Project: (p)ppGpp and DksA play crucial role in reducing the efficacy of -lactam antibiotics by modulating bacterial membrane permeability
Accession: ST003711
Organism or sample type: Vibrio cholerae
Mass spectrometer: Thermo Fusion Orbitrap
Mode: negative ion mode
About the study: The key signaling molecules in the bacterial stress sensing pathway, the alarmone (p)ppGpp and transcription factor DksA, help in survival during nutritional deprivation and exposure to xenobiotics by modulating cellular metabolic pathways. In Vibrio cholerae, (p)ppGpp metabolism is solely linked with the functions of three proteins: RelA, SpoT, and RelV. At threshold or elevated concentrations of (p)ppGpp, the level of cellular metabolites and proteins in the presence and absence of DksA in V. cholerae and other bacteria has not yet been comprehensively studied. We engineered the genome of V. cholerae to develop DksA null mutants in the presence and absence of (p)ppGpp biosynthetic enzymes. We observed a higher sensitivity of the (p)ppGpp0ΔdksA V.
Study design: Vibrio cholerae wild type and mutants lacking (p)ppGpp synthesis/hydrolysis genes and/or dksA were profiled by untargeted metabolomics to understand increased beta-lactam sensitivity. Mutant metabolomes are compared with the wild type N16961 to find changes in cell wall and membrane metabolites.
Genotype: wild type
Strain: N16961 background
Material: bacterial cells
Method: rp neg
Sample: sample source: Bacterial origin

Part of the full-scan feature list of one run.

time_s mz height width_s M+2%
3 190.9284 3.3e6 10 -
3 146.9385 2.3e6 10 -
3 336.8589 1.6e6 6 -
3 308.8640 4.2e5 6 -
3 224.9088 4.0e5 8 -
3 326.8301 2.1e5 6 -
3 188.9331 2.0e5 10 -
3 386.8413 1.9e5 8 -
3 353.8490 1.8e5 6 -
3 352.8536 1.8e5 6 -
3 144.9432 1.5e5 10 -
3 335.8620 1.3e5 6 -
3 338.8588 1.2e5 6 -
3 123.9463 1.0e5 10 -
3 321.8723 8.1e4 8 -
3 420.8413 7.3e4 10 -
3 349.8672 7.1e4 10 -
3 298.8352 6.9e4 6 -
3 404.8463 6.8e4 8 -
3 324.8463 5.4e4 8 -
5 241.8990 2.0e5 17 -
7 472.8337 4.8e4 22 -
23 256.9553 4.7e4 28 -
24 134.8659 4.6e4 21 -
26 132.8677 1.3e5 25 -
26 134.8647 7.3e4 27 -
26 243.8995 4.2e4 18 -
28 146.9658 5.1e5 30 -
28 194.9243 4.2e4 34 -
30 116.9284 4.9e5 14 -
30 235.9262 4.3e5 14 2
30 207.9312 1.9e5 14 -
30 145.9307 1.2e5 14 -
30 117.9285 5.8e4 14 -
30 239.9031 4.8e4 14 -
30 285.9087 4.4e4 12 -
31 158.9784 1.2e6 7 14
31 174.9560 7.4e5 7 -
31 130.9835 1.8e5 7 -
31 304.9090 7.6e4 5 -
31 275.9062 7.6e4 5 -
31 225.8974 5.7e4 11 -
31 215.8685 5.6e4 11 -
33 226.9660 3.9e5 5 -
33 242.9436 1.9e5 5 -
33 303.9136 4.0e4 18 -
35 248.9606 4.2e6 5 -
35 316.9480 3.2e6 5 -
35 180.9730 1.4e6 5 -
35 338.9889 2.0e5 7 -
35 129.9756 1.7e5 7 -
35 360.9708 7.2e4 7 -
37 112.9854 8.2e6 5 -
37 102.9566 2.6e6 5 -
37 104.9537 8.8e5 5 -
37 164.9569 5.0e5 5 -
37 128.9594 3.6e5 5 -
39 92.9279 5.0e6 5 -
39 94.9249 3.3e6 5 -
39 96.9219 5.5e5 5 -
39 118.9306 1.4e5 7 -
40 154.9281 1.3e6 7 -
40 150.8865 6.2e5 5 -
40 152.8836 6.1e5 5 -
40 108.9018 6.1e5 5 -
40 212.8869 5.0e5 5 -
40 156.9252 4.2e5 7 -
40 110.8988 3.9e5 5 -
40 214.8840 3.2e5 5 -
40 316.9812 2.1e5 7 -
40 228.9651 1.9e5 9 -
40 170.9021 1.3e5 7 -
40 136.9175 8.4e4 7 -
40 318.9783 7.1e4 5 -
40 286.9706 6.0e4 5 -
42 80.9747 2.9e6 7 -
42 96.9694 2.2e6 9 -
42 171.0063 1.9e6 7 1
42 259.0226 1.6e6 9 1
42 204.0045 1.5e6 5 -
42 215.0328 1.5e6 7 33
42 82.9718 1.3e6 7 -
42 266.0049 1.1e6 5 -
42 315.0812 9.8e5 5 -
42 229.0120 7.4e5 9 -
42 194.9466 7.0e5 5 -
42 132.9462 6.9e5 7 -
42 168.9907 6.3e5 7 -
42 206.0016 5.1e5 5 -
42 176.9359 3.1e5 5 -
42 160.8419 2.7e5 16 -
42 162.8390 2.6e5 16 -
42 134.9432 2.5e5 7 -
42 78.9589 2.4e5 9 -
42 356.9995 2.1e5 5 -
42 363.9818 2.1e5 5 -
42 268.9835 1.7e5 5 -
42 219.9785 1.4e5 5 -
42 214.0487 1.3e5 7 -
42 216.9285 1.2e5 7 -
42 259.8083 1.2e5 7 -
42 257.8113 1.1e5 7 -
42 168.0278 1.0e5 5 -
42 326.9890 8.5e4 5 -
42 287.9868 8.5e4 5 -
42 142.9750 6.4e4 25 -
42 221.8344 4.5e4 9 -
42 214.0334 3.9e4 7 -
44 146.0458 3.4e7 7 1
44 197.8080 4.6e6 11 48
44 195.8111 3.6e6 11 -
44 128.0352 2.2e6 7 -
44 244.0229 2.1e6 5 -
44 102.0559 1.1e6 7 -
44 237.0617 7.3e5 7 -
44 245.0433 5.5e5 7 -
44 201.8020 4.8e5 9 8
44 300.0492 2.6e5 7 -
44 193.8156 2.1e5 9 -
44 147.0428 1.1e5 7 -
44 266.9678 9.0e4 5 -
44 196.8114 8.2e4 9 -
44 126.9049 7.1e4 7 -
44 184.9857 6.9e4 12 -
44 203.0822 5.6e4 9 -
44 358.0547 4.0e4 7 -
46 213.0170 3.1e5 7 -
46 565.0479 1.7e5 16 -
46 179.0561 7.3e4 7 -
46 385.0657 3.8e4 7 -
47 606.0745 1.1e6 11 4
47 377.0857 1.1e6 7 -
47 256.0595 4.0e5 7 29
47 177.0404 3.1e5 5 -
47 233.0780 2.5e5 5 -
47 439.0859 1.5e5 7 -
47 173.0567 1.1e5 5 -
47 601.1392 5.7e4 5 -
47 215.8685 5.3e4 12 -
47 402.0110 5.0e4 7 -
47 628.0566 4.2e4 11 -
47 161.0455 3.6e4 7 -
49 322.0448 1.6e6 5 1
49 558.0645 1.4e6 9 3
49 387.1145 4.2e5 7 -
49 549.1674 3.9e5 5 -
49 187.1088 3.7e5 5 -
49 711.2203 2.6e5 5 9
49 205.8396 2.5e5 12 -
49 207.8367 2.4e5 14 -
49 426.0223 2.4e5 12 -
49 618.0858 1.7e5 7 -
49 341.1090 1.6e5 7 -
49 460.2051 1.4e5 7 -
49 266.0883 1.1e5 7 -
49 105.0191 1.1e5 7 -
49 231.0987 9.4e4 5 -
49 687.1074 8.4e4 5 -
49 209.8338 7.3e4 14 -
49 665.2150 7.2e4 5 -
49 421.0057 7.0e4 5 -
49 225.8973 6.7e4 83 -
49 201.0880 6.2e4 5 -
49 247.0937 6.1e4 7 -
49 217.0830 5.2e4 5 -
49 827.2680 4.1e4 7 -
49 220.0827 3.9e4 7 -
49 163.8468 3.7e4 12 -
49 161.8498 3.6e4 12 -
51 323.0287 2.9e6 7 -
51 116.9284 4.5e5 180 -
51 275.0887 4.3e4 9 -
51 391.0162 4.2e4 7 -
51 580.0466 3.9e4 12 -
53 155.0097 2.4e6 7 -
53 111.0198 1.2e6 7 -
53 87.0086 1.6e5 18 -
53 311.0135 1.2e5 11 -
53 317.8485 1.1e5 7 -
53 191.0197 9.3e4 14 -
53 289.0315 7.5e4 16 -
53 333.0090 5.5e4 5 -
53 456.0663 5.1e4 7 -
53 222.9973 4.1e4 5 -
54 133.0141 6.0e6 12 1
54 338.9889 3.0e5 55 2
54 257.8792 2.7e5 9 -
54 255.8222 1.8e5 12 -
54 257.8193 1.8e5 12 -
54 289.0179 1.8e5 9 -
54 259.8762 1.6e5 9 18
54 221.9025 1.3e5 11 -
54 190.9728 9.4e4 9 -
54 293.8559 8.5e4 9 -
54 295.8529 8.3e4 9 -
54 259.8163 6.7e4 12 -
54 71.0137 4.5e4 12 -
54 223.8995 4.1e4 11 -
54 222.9103 3.8e4 11 -
56 96.9599 9.1e4 30 -
